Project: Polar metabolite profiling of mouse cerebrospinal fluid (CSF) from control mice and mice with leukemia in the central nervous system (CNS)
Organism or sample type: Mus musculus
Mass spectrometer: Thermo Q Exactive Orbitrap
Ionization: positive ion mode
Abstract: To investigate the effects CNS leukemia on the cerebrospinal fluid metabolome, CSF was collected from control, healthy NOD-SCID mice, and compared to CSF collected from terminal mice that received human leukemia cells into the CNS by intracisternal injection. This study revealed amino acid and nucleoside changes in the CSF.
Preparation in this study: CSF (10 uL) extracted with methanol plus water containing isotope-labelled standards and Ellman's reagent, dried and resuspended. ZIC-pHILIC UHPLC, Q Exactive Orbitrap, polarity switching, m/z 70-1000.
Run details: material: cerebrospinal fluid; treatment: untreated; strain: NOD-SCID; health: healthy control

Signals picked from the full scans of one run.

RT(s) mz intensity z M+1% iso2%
181 173.081 3.1e5 - - -
181 123.019 3.0e5 - - -
181 259.114 2.7e5 - - -
181 282.096 2.3e5 - - -
181 253.070 2.0e5 - - -
181 140.126 1.9e5 - - -
181 537.019 1.9e5 - - -
183 334.149 7.7e5 - - -
183 184.097 7.1e5 - - -
183 194.027 5.8e5 - - -
183 74.060 3.4e5 - - -
183 155.132 3.4e5 - - -
183 244.117 2.8e5 - - -
183 244.100 2.4e5 - - -
183 248.102 2.3e5 - - -
183 191.164 2.2e5 - - -
183 276.107 2.2e5 - - -
183 185.165 2.0e5 - - -
184 136.039 2.1e6 - - -
184 139.050 1.3e6 - - -
184 123.060 1.2e6 - - -
184 124.052 1.1e6 - - -
184 281.112 1.1e6 1 18 -
184 123.051 1.1e6 - - -
184 119.060 8.5e5 - - -
184 238.118 5.1e5 - - -
184 123.091 5.0e5 - - -
184 228.105 2.7e5 - - -
184 141.055 2.3e5 - - -
184 188.128 2.1e5 - - -
184 201.123 2.0e5 - - -
184 143.154 1.9e5 - - -
186 237.042 2.1e6 - - -
186 177.066 1.9e6 1 12 -
186 113.107 1.6e6 - - -
186 268.081 1.4e6 - - -
186 208.108 1.3e6 - - -
186 761.991 1.3e6 - - -
186 157.097 1.3e6 - - -
186 150.058 1.2e6 - - -
